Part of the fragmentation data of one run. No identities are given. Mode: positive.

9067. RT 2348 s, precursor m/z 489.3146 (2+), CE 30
73.0290=13
80.0554=11
87.0448=14
89.0605=100
91.5927=34
102.0676=13
133.0862=95
149.1174=20
177.1126=34
221.1393=11

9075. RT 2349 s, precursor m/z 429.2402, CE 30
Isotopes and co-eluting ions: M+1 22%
94.0547=63
94.0945=49
138.8902=60
327.0802=100

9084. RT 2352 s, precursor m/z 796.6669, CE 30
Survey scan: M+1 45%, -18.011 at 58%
81.0707=100
83.0862=67
95.0860=84
109.1019=69
121.1018=42
135.1177=55
149.1345=45
339.2888=93
497.3833=58
603.5244=50

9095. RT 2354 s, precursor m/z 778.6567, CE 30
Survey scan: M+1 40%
67.0551=36
69.0708=34
81.0708=40
95.0861=79
109.1022=100
328.1509=36
376.4443=35
457.5425=36
479.3734=39
589.5175=42

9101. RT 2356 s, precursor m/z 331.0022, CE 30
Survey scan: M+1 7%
79.9775=4
98.9848=100
143.1750=4
159.0423=18
176.9896=9
237.0474=4
247.9038=5
248.9009=10
265.9122=5

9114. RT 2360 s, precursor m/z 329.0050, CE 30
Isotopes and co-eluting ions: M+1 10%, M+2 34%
98.9848=100
159.0422=16
174.9929=9
176.9896=4
184.9696=9
227.0167=4

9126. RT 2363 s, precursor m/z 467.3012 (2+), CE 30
73.0289=10
87.0444=14
89.0605=100
91.5946=13
102.0679=15
124.0810=12
133.0865=83
134.0895=14
149.1176=15
177.1122=27

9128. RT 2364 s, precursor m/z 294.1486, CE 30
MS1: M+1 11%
90.9485=46
96.9223=32
102.9484=15
127.0727=20
130.9794=100
139.0727=25
148.9900=66
163.9766=22
165.9928=23
191.0369=29

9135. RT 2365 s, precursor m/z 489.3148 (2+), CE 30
73.0295=12
80.0554=10
87.0445=19
89.0604=100
91.5938=22
133.0863=84
149.1171=12
177.1123=35
221.1389=10
414.8284=8

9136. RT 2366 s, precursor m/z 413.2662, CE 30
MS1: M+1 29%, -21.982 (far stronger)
53.8978=14
122.9163=17
226.9677=36
251.0032=87
269.0139=100
311.0596=88
354.6890=17
413.2663=26

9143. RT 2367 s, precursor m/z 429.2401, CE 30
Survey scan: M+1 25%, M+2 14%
64.9933=45
108.0847=40
230.8503=45
327.0785=100
411.8089=57

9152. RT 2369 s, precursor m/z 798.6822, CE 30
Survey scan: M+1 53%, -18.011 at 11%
67.0551=70
81.0706=59
95.0861=76
109.1019=97
285.7365=46
467.3743=100
481.3905=87
493.3865=69
599.1287=55

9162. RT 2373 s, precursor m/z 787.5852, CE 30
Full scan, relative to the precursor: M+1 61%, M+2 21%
140.1404=39
161.1586=35
184.0741=100
254.7949=35
298.9498=38
455.0794=51

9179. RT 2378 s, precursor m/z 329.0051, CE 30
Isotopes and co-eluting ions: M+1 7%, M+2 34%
98.9848=100
159.0423=14
174.9930=9
176.9899=4
184.9694=8
227.0166=3

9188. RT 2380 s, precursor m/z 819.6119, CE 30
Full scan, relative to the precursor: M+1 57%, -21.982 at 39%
59.0083=65
114.0662=93
231.7548=85
232.7896=88
266.9894=88
317.1266=87
377.9020=100
682.3777=96

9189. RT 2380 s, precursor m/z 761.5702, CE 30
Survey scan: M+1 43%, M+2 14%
62.9550=67
101.9767=75
107.9238=77
110.9659=77
184.0751=80
301.2229=91
675.5522=100

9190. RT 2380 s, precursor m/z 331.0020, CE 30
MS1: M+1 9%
98.9848=100
159.0422=17
176.9893=8
186.9393=4
223.0640=4
226.8792=4
248.9018=4
265.9141=4

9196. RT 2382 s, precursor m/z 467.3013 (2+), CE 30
73.0291=11
87.0448=12
89.0606=100
91.5915=9
102.0681=10
124.0810=10
133.0864=92
146.0942=10
149.1176=13
177.1123=31

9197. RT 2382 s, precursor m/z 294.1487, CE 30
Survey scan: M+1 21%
90.9484=40
96.9226=55
130.9794=100
132.9950=23
139.0730=35
148.9899=81
149.0240=21
165.9932=29
173.0256=21
191.0372=53

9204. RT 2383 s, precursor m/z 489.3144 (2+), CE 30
87.0448=20
89.0606=100
91.5952=21
102.0683=18
124.0808=12
133.0864=98
149.1176=17
177.1120=34
327.2533=13
346.1525=9

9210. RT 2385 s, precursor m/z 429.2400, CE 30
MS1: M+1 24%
61.9546=89
92.9401=97
96.9224=100
202.1837=84
254.9762=83
327.0826=95

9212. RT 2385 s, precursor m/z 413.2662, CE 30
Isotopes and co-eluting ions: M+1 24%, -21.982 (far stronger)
104.8489=15
214.0266=14
226.9671=26
251.0030=77
269.0141=100
311.0613=57
413.2641=28

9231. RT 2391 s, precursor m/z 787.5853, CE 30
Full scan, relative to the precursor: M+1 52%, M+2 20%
60.0302=23
99.9054=33
112.8967=36
178.0979=32
184.0739=100
344.2133=35
366.2929=38

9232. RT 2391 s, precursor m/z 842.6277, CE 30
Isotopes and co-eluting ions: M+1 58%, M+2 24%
63.9187=78
372.4527=79
433.6937=100
701.2179=94

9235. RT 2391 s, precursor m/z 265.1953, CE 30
84.9605=100
97.0083=30
102.9709=19
127.0732=22
139.0553=13
139.0729=23
145.0175=26
163.0281=61
181.0382=11
205.0750=31

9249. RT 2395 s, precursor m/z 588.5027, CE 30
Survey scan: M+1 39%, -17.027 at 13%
55.0187=33
73.0292=15
89.0065=27
115.0218=29
143.0165=100
144.0201=4
161.0272=8
203.0739=6

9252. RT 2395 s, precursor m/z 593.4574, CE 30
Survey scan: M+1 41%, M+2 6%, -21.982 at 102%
65.9373=2
65.9412=4
66.0490=1
66.0526=2
145.0122=1
310.3098=5
311.3153=1
327.3376=1
397.2408=1
593.4583=100

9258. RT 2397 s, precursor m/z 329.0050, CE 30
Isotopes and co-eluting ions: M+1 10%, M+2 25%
98.9849=100
159.0423=18
174.9930=8
176.9898=4
184.9701=7

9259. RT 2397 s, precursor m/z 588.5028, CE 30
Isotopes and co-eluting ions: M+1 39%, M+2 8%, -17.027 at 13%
55.0188=47
73.0292=33
89.0065=28
115.0219=32
117.0177=10
143.0166=100
144.0200=29
145.0122=33
161.0274=9
203.0742=11

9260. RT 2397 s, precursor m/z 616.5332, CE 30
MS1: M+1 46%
66.6413=16
73.6875=17
91.5912=100
91.5973=34
91.7633=16
102.4523=15
108.5565=16
124.3269=21
130.4619=17
207.0217=21

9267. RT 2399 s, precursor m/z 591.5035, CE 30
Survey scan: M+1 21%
55.0188=73
73.0292=42
89.0064=21
91.0022=32
115.0218=26
117.0179=30
143.0166=87
144.0201=37
145.0122=100
146.0153=15

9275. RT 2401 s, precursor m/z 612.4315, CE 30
73.0478=77
91.0580=100
288.2543=61
299.0610=72
301.0595=89
374.2339=71
553.9857=77
568.0954=63

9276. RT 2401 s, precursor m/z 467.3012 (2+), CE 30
73.0294=7
80.0551=6
87.0448=13
89.0606=100
91.5936=11
102.0680=6
109.1017=13
133.0863=77
149.1180=13
177.1125=29

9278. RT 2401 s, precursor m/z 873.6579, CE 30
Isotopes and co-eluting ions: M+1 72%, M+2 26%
288.0370=84
490.9507=94
496.2867=93
590.7975=100

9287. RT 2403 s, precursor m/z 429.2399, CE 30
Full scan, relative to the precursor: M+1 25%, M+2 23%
90.9771=64
121.9840=53
169.8657=55
327.0802=100
382.2035=81
412.1647=61

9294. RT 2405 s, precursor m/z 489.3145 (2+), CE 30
73.0290=12
87.0448=19
89.0606=100
91.5926=46
133.0864=91
146.0943=8
149.1176=16
177.1129=24
327.2549=10
932.1685=9

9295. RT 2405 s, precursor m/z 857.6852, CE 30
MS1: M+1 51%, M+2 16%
195.1002=19
249.0351=15
355.2112=19
378.6856=14
449.1053=16
515.3693=53
570.6416=16
742.4617=17
797.6285=100
798.6270=52

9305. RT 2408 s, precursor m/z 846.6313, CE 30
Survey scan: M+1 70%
148.1578=72
239.9042=87
358.2971=100
530.9756=85

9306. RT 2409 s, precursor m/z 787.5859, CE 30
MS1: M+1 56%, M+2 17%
79.8684=20
82.0804=20
184.0737=100
207.1134=24
573.3995=24

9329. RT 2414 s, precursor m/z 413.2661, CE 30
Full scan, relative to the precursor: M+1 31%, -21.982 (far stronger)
105.8801=12
179.8527=12
215.9381=13
226.9677=39
251.0030=58
269.0135=100
311.0619=77
413.2668=29

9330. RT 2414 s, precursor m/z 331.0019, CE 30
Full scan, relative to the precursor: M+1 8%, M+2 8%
84.9605=3
98.9847=100
159.0423=14
174.9923=4
176.9898=6
233.8567=4
247.9048=4
248.9002=5
265.9163=5
266.8752=4

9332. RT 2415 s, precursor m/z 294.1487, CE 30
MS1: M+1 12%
90.9485=53
96.9225=56
101.0605=26
130.9796=100
132.9951=30
139.0730=25
148.9898=71
163.9770=25
191.0374=60
234.9469=20

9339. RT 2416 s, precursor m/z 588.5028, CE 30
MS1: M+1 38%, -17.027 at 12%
55.0188=24
57.0706=25
71.0862=54
89.0063=40
115.0217=77
133.0321=75
143.0170=100
198.0147=20
254.1489=20
343.3712=20

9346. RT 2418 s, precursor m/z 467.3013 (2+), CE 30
73.0292=13
87.0447=19
89.0606=100
91.5941=11
102.0682=18
107.0708=11
133.0863=87
149.1172=13
177.1126=40
283.1758=10

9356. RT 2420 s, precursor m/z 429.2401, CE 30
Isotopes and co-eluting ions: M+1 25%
108.9959=73
119.9502=78
306.9820=96
327.0796=100

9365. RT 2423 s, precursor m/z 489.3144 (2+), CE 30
73.0295=10
80.0552=10
87.0448=17
89.0605=100
91.5933=22
133.0863=95
146.0947=8
149.1179=14
177.1118=35
199.1256=10

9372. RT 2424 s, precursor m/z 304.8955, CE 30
69.0707=31
111.1174=100
112.1207=11
199.1696=7

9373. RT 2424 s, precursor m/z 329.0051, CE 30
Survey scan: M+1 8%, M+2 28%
98.9848=100
159.0420=16
174.9924=8
176.9897=3
184.9699=7
227.0166=4

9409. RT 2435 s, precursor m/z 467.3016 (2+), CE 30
73.0292=16
80.0553=9
87.0446=12
89.0607=86
91.5942=37
102.0683=9
107.0713=9
133.0863=100
149.1175=12
177.1122=31

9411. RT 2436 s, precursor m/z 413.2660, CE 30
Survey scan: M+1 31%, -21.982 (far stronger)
102.0113=16
143.1803=16
226.9674=31
247.7209=16
251.0023=86
269.0146=90
311.0620=100
365.7712=17
399.3572=18
413.2703=34

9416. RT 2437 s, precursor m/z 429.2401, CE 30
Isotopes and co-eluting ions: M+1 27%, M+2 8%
72.1035=65
116.8869=59
135.0799=57
169.7928=59
249.3086=67
327.0774=100
355.2105=62

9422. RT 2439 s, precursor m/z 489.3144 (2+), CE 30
87.0445=23
89.0605=100
91.5904=11
91.5955=8
102.0680=19
124.0814=9
133.0864=93
177.1126=30
221.1394=12
694.2317=8

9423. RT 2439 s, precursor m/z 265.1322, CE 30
84.9605=100
97.0082=37
102.9707=18
127.0731=29
139.0554=14
139.0728=29
145.0173=28
163.0280=70
181.0384=9
205.0750=35

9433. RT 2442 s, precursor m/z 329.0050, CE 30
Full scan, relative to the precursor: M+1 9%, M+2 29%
98.9848=100
159.0420=19
174.9926=9
184.9700=7

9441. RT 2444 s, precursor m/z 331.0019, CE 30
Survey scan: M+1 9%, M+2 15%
98.9847=100
159.0423=16
174.9926=6
176.9893=8
205.9180=4
227.1485=4
247.9049=4

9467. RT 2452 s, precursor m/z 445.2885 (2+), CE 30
87.0448=16
89.0604=100
91.5947=18
102.0685=14
124.0807=14
133.0862=86
149.1176=18
177.1122=32
203.1279=39
359.0296=23

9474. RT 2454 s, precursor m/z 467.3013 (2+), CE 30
73.0292=17
80.0553=12
87.0448=28
89.0606=100
91.5918=23
102.0680=17
124.0811=8
133.0864=83
149.1176=11
177.1125=34

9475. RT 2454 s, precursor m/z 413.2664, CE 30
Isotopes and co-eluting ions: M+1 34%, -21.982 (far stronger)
152.0452=13
186.9361=13
220.1344=14
226.9667=19
251.0038=80
269.0154=100
294.0609=13
301.1387=20
311.0620=74
330.0779=13

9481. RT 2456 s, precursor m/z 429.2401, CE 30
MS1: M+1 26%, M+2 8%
91.9884=61
112.8961=59
175.1813=67
299.3695=66
327.0770=100
349.6943=75

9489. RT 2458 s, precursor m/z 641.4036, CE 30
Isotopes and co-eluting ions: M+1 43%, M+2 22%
237.2290=98
313.8118=91
370.8314=98
401.2066=94
437.3172=100

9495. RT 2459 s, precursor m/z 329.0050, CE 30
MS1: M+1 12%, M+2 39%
98.9848=100
159.0421=16
174.9925=10
176.9896=4
184.9696=6

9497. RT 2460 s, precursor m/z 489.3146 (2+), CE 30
73.0292=9
87.0447=16
89.0605=100
91.5929=28
106.3293=8
124.0809=8
133.0863=75
134.0892=9
149.1171=11
177.1129=23

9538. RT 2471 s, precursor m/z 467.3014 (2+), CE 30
80.0553=10
87.0451=13
89.0605=100
91.5915=12
102.0682=13
133.0863=72
149.1174=18
155.0989=9
177.1122=33
199.1264=9

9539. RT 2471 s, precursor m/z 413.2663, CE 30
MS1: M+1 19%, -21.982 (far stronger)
88.9183=18
144.0454=13
208.9569=16
226.9675=30
251.0039=59
269.0141=100
270.8545=14
301.1404=25
311.0605=77
389.8040=13

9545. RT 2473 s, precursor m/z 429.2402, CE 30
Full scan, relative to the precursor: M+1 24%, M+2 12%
55.0256=57
102.0131=71
310.0251=78
310.1375=73
324.1734=91
327.0792=100

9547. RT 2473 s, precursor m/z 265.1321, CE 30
84.9605=100
97.0083=37
102.9707=19
127.0730=28
139.0557=12
139.0731=29
145.0173=30
163.0281=71
181.0382=11
205.0750=33

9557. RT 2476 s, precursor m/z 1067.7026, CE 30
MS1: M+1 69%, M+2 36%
84.0118=82
128.9219=77
160.9806=99
202.9445=79
249.7227=76
290.9462=100
330.8980=87
354.2796=81

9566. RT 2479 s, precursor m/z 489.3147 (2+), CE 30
73.0292=12
87.0447=16
89.0606=100
91.5920=19
102.0681=11
124.0810=16
133.0863=93
177.1122=21
327.2521=11
770.5131=8

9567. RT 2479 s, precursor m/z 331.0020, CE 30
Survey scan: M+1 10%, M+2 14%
98.9848=100
159.0420=16
176.9891=5
187.0740=4
248.9016=8
265.9125=4
290.9466=5

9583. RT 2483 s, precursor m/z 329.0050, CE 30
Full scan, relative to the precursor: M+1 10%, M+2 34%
98.9847=100
159.0420=14
174.9919=10
176.9895=5
184.9695=8
227.0169=4

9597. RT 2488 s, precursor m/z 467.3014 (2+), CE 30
73.0290=12
87.0448=13
89.0605=100
91.5939=21
102.0680=17
124.0811=12
133.0863=85
149.1174=12
177.1129=30
221.1398=10

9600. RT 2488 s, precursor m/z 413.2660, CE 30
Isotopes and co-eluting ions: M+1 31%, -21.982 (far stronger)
77.8831=11
180.2067=16
209.7593=15
226.9670=40
251.0034=98
252.9218=15
269.0140=100
311.0608=79
413.2666=20

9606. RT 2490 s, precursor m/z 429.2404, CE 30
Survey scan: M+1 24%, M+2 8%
52.0247=11
54.0230=11
59.3807=13
74.2020=17
91.5919=100
97.5145=13
365.3347=18

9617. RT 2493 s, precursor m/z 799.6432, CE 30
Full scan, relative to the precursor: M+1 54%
102.9090=15
109.1016=25
110.1436=14
195.1006=29
315.0648=19
515.3737=25
517.3896=22
617.1248=21
761.7350=19
799.6395=100

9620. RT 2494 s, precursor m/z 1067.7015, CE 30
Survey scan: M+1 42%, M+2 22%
88.6281=33
91.5899=39
91.5950=100
126.3088=34
139.2661=44
280.5001=37
378.5576=40
391.6403=41
524.0229=46
1003.0097=48

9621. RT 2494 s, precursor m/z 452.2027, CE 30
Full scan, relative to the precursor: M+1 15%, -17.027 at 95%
57.0345=30
62.9870=13
75.0451=71
75.9528=14
93.0555=100
130.1110=18
132.0450=32
252.2760=19
269.0931=20
325.1172=18

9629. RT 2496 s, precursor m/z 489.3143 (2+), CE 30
87.0447=12
89.0605=100
91.5907=19
91.5965=16
102.0678=15
133.0863=76
149.1171=12
177.1127=24
199.1251=9
327.2528=11

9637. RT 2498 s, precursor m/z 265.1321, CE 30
84.9605=100
97.0083=31
102.9708=17
127.0730=26
139.0554=13
139.0730=27
145.0175=25
163.0281=69
181.0389=10
205.0752=35

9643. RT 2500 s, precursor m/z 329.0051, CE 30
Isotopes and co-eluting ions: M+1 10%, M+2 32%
98.9848=100
159.0420=19
174.9927=11
176.9893=4
184.9695=8
227.0169=3

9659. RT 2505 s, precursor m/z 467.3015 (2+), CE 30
73.0292=14
80.0552=11
87.0447=10
89.0605=100
91.5896=12
91.5954=14
102.0681=10
107.0711=11
133.0864=73
177.1124=30

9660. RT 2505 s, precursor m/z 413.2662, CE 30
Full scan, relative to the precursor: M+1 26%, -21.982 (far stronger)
66.8815=13
183.9120=13
208.9560=18
226.9668=26
251.0038=96
269.0138=100
301.0920=17
311.0608=81
333.9457=14
413.2659=29

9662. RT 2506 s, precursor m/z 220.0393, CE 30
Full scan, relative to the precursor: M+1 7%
59.0503=22
87.0448=35
90.9773=100
98.0982=17
179.0003=17
205.1592=58
209.2496=20

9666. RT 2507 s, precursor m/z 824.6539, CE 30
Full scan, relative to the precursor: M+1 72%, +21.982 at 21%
69.0705=39
95.0859=51
109.1023=52
134.8243=36
237.1329=40
391.3409=41
393.3373=100
634.1387=47

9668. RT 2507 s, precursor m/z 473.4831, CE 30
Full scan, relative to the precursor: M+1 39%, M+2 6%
50.9541=1
79.0429=1
92.0536=1
147.9268=1
196.8980=1
305.2960=3
431.7847=1
460.0817=1
473.4829=100

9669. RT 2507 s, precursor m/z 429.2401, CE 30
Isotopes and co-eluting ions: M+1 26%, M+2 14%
100.9139=53
231.9120=57
327.0808=100
391.4248=56

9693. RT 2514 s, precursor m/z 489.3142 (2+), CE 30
80.0553=10
87.0446=18
89.0604=100
91.5912=26
102.0682=9
133.0862=84
155.0994=10
177.1127=22
328.2558=10
438.5596=10

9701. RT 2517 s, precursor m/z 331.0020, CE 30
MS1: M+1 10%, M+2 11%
80.9487=4
98.9848=100
159.0420=18
174.9928=4
176.9899=9
199.9688=3
241.9077=3
248.9005=7
291.0203=3
297.0976=4

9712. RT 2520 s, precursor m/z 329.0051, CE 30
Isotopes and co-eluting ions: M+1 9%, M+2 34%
98.9847=100
159.0420=18
174.9923=10
176.9901=4
184.9696=9
227.0175=4

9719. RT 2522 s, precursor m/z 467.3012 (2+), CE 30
73.0290=11
80.0551=11
87.0446=14
89.0606=100
91.5917=44
102.0681=11
124.0817=7
133.0864=69
149.1174=12
177.1130=31

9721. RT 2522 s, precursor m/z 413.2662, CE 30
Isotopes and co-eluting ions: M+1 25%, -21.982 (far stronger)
56.9212=15
79.0435=15
79.9282=17
94.1326=16
226.9674=21
251.0040=84
269.0135=100
301.1411=22
311.0608=84
413.2670=35

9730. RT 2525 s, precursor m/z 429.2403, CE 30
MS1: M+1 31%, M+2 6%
89.9883=54
289.0663=50
293.7800=48
327.0795=100

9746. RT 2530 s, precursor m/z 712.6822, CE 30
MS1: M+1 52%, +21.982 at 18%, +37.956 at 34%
50.0519=28
60.0452=74
264.2669=48
282.2802=53
292.3016=51
310.3111=100
433.3400=38

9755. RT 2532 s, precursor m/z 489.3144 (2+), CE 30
87.0445=15
89.0605=100
91.5933=34
102.0683=13
133.0863=77
155.0996=12
177.1126=25
221.1377=11
327.2541=10
542.1526=9

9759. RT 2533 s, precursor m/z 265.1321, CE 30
84.9605=100
97.0083=32
102.9708=17
127.0733=23
139.0552=13
139.0728=29
145.0172=26
163.0281=75
181.0380=11
205.0751=35

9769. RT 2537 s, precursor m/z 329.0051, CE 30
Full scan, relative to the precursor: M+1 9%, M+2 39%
98.9847=100
159.0421=15
174.9929=10
176.9896=4
184.9694=7
227.0172=4

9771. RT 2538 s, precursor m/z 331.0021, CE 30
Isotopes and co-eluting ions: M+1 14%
98.9848=100
159.0423=12
174.9922=3
176.9899=7
248.9019=6
311.6904=3

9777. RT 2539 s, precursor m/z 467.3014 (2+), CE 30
73.0291=12
87.0447=16
89.0606=100
91.5888=13
91.5950=25
102.0682=19
133.0862=83
146.0943=12
149.1178=18
177.1127=35

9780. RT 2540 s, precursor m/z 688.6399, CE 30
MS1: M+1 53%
81.0706=100
95.0858=57
107.0861=44
109.1016=40
110.8940=32
121.1012=42
163.1487=35
305.7682=32
369.3699=36
533.4108=31

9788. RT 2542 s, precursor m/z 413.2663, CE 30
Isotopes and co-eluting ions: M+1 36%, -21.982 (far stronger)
61.9455=10
128.9105=10
208.9555=15
210.9728=14
226.9672=18
251.0033=77
269.0139=100
311.0613=79

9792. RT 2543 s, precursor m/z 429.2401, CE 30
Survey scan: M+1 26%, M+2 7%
53.0700=52
108.9512=58
256.2987=64
294.8708=63
311.2921=77
327.0743=100

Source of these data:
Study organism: Reticulitermes speratus
Mass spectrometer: Q Exactive
This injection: tissue: Primary king midgut content; organism: Reticulitermes speratus; sex: male
Repository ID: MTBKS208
